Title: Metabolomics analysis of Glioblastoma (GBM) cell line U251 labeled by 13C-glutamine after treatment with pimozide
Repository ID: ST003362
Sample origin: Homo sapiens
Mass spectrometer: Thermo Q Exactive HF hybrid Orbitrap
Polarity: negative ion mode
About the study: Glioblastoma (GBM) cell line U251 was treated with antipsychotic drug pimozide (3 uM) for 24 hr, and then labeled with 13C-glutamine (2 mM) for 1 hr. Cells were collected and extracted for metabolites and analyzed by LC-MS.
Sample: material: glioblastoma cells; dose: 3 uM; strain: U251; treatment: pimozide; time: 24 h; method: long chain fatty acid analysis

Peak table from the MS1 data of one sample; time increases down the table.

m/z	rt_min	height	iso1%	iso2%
469.033	10.47	5.8e4	-	-
311.223	10.48	7.9e4	-	-
549.329	10.48	6.5e4	-	-
505.258	10.48	1.2e5	-	-
476.279	10.50	2.5e5	28	-
637.014	10.50	6.3e4	-	-
582.284	10.50	8.0e4	-	-
474.199	10.50	7.7e4	-	-
569.199	10.50	1.1e5	38	-
451.247	10.50	6.2e4	-	-
596.404	10.51	2.1e5	37	-
521.107	10.51	1.7e5	35	-
597.196	10.51	5.7e4	-	-
339.183	10.52	5.8e4	-	-
312.172	10.52	3.0e5	-	-
596.195	10.52	1.5e5	-	-
295.228	10.52	1.2e5	-	-
433.344	10.52	8.1e4	-	-
270.216	10.52	1.2e5	-	-
522.276	10.53	7.7e4	-	-
542.251	10.53	7.4e4	-	-
337.239	10.53	6.6e4	-	-
313.163	10.53	6.3e4	-	-
197.155	10.53	1.1e5	-	-
287.166	10.54	1.0e5	-	-
299.223	10.54	1.4e5	21	-
713.399	10.55	2.5e5	36	-
241.181	10.55	2.0e5	15	-
579.351	10.55	1.8e5	22	-
314.217	10.55	8.4e4	-	-
248.165	10.55	8.3e4	-	-
699.383	10.55	2.1e5	35	-
666.362	10.56	6.0e4	-	-
730.315	10.56	8.9e4	57	-
600.389	10.57	6.6e4	-	-
509.334	10.57	1.9e5	29	-
495.318	10.57	2.0e5	-	-
370.260	10.57	1.6e5	19	-
384.276	10.57	9.7e4	-	-
355.261	10.58	3.0e5	17	11
639.277	10.58	9.5e4	-	-
653.294	10.59	1.0e5	33	-
677.294	10.59	7.0e4	-	-
663.275	10.59	6.4e4	-	-
267.197	10.59	1.3e5	22	-
671.215	10.59	6.6e4	43	-
449.136	10.59	5.6e4	-	-
468.333	10.60	1.5e5	28	-
636.392	10.60	1.6e5	38	-
421.281	10.60	7.4e4	-	-
435.297	10.60	6.6e4	-	-
279.233	10.60	1.3e5	26	-
482.352	10.60	8.2e4	-	-
628.364	10.61	3.0e5	36	-
375.143	10.61	6.5e4	-	-
374.140	10.62	2.7e5	-	-
321.174	10.62	3.8e5	17	19
510.283	10.62	1.4e5	29	-
285.244	10.62	7.5e4	-	-
464.279	10.62	6.4e4	-	-
505.258	10.62	8.7e4	32	-
535.281	10.63	6.1e4	-	-
637.014	10.63	5.6e4	-	-
534.282	10.64	3.8e5	-	-
602.270	10.64	7.7e4	-	-
280.167	10.64	7.0e4	-	-
263.165	10.64	6.0e4	-	-
275.165	10.64	2.1e5	21	-
502.294	10.64	2.1e5	29	-
570.378	10.64	8.1e4	-	-
581.021	10.64	5.6e4	-	-
592.197	10.64	8.1e4	34	-
497.168	10.65	1.8e5	-	-
637.005	10.65	6.2e4	-	-
525.282	10.65	5.7e4	-	-
535.316	10.66	3.1e5	30	-
549.328	10.66	2.9e5	28	-
345.187	10.66	6.5e4	-	-
485.272	10.66	5.9e4	-	-
384.276	10.66	6.4e4	-	-
197.155	10.67	2.5e5	12	-
552.332	10.67	2.1e5	-	-
597.295	10.67	2.0e5	20	-
566.347	10.67	1.6e5	-	-
553.369	10.67	1.4e5	-	-
567.385	10.67	1.0e5	-	-
410.347	10.67	7.9e4	-	-
679.019	10.67	5.8e4	-	-
690.324	10.67	5.6e4	-	-
608.318	10.67	3.4e5	31	7
557.318	10.67	1.0e5	-	-
709.045	10.67	5.8e4	-	-
701.026	10.68	7.0e4	-	-
695.031	10.68	6.5e4	-	-
533.043	10.68	6.4e4	-	-
555.009	10.68	6.4e4	-	-
605.007	10.68	6.2e4	-	-
614.265	10.68	5.9e4	-	-
530.302	10.68	2.6e5	30	-
636.350	10.68	3.1e5	32	-
627.040	10.68	7.4e4	-	-
532.301	10.69	9.8e4	-	-
613.029	10.69	7.7e4	-	-
772.517	10.69	7.5e4	-	-
511.019	10.69	6.7e4	-	-
437.026	10.69	5.9e4	-	-
601.031	10.69	1.1e5	-	-
546.348	10.69	7.4e4	-	-
501.037	10.69	7.0e4	-	-
523.003	10.69	6.0e4	-	-
584.357	10.70	3.1e5	30	-
604.364	10.70	1.4e5	24	-
196.025	10.70	9.5e4	-	-
677.043	10.70	8.6e4	-	-
651.026	10.70	1.2e5	-	-
743.414	10.70	8.3e4	-	-
619.020	10.70	1.2e5	-	-
679.062	10.70	7.5e4	-	-
544.341	10.70	1.9e5	-	-
617.274	10.70	1.8e5	-	-
590.348	10.70	1.4e5	27	-
361.226	10.71	6.4e4	-	-
567.012	10.71	6.1e4	-	-
539.337	10.71	1.7e5	-	-
661.025	10.71	9.3e4	-	-
777.319	10.71	1.3e5	60	-
592.300	10.71	7.3e4	-	-
360.222	10.71	2.4e5	-	-
495.746	10.71	1.4e5	-	-
683.033	10.71	1.2e5	-	-
633.039	10.71	1.0e5	-	-
212.654	10.71	7.4e4	-	-
613.265	10.71	2.2e5	-	-
693.033	10.71	8.6e4	-	-
733.032	10.72	6.9e4	-	-
679.018	10.72	6.5e4	-	-
502.149	10.72	1.5e5	41	-
578.346	10.72	1.2e5	-	-
483.046	10.72	5.8e4	-	-
697.051	10.73	9.3e4	-	-
637.009	10.73	8.2e4	-	-
293.212	10.73	1.1e5	-	-
701.026	10.73	7.8e4	-	-
269.176	10.73	7.2e4	-	-
533.044	10.73	6.8e4	-	-
689.046	10.73	5.8e4	-	-
669.019	10.73	9.7e4	-	-
559.015	10.73	6.0e4	-	-
673.025	10.73	5.8e4	-	-
469.029	10.74	7.2e4	-	-
411.007	10.74	6.1e4	-	-
618.277	10.74	5.9e4	-	-
383.014	10.74	5.8e4	-	-
695.032	10.74	7.9e4	-	-
615.049	10.74	7.7e4	-	-
599.015	10.74	7.4e4	-	-
573.000	10.74	6.7e4	-	-
665.046	10.74	9.0e4	-	-
631.019	10.74	6.1e4	-	-
590.250	10.75	1.0e5	-	-
317.089	10.75	1.0e5	-	-
256.236	10.75	9.5e4	-	-
537.015	10.75	7.3e4	-	-
398.328	10.75	6.9e4	-	-
447.289	10.75	6.4e4	-	-
581.022	10.75	6.3e4	-	-
565.050	10.75	6.0e4	-	-
691.047	10.75	5.9e4	-	-
701.294	10.75	3.0e5	40	-
687.278	10.75	2.5e5	-	-
719.216	10.75	1.9e5	43	-
579.024	10.75	6.7e4	-	-
645.037	10.75	6.6e4	-	-
555.009	10.75	6.1e4	-	-
663.025	10.75	6.0e4	-	-
458.349	10.75	2.4e5	29	-
622.292	10.75	1.6e5	-	-
582.284	10.75	1.2e5	-	-
688.281	10.75	8.8e4	-	-
235.963	10.75	8.7e4	-	-
647.008	10.75	6.2e4	-	-
505.258	10.76	1.3e5	-	-
234.976	10.76	1.2e5	-	-
460.284	10.76	8.5e4	-	-
249.978	10.76	8.1e4	-	-
295.228	10.77	3.7e5	21	-
583.043	10.77	8.2e4	-	-
613.025	10.78	5.9e4	-	-
584.354	10.78	6.7e4	-	-
277.973	10.78	7.1e4	-	-
521.272	10.79	1.6e5	-	-
592.265	10.79	1.1e5	39	-
636.397	10.79	1.0e5	37	-
202.987	10.79	6.2e4	-	-
594.282	10.79	8.2e4	-	-
711.279	10.80	5.9e4	-	-
506.092	10.80	1.0e5	36	-
725.295	10.80	7.1e4	-	-
253.134	10.80	2.0e5	19	-
451.151	10.80	1.5e5	27	-
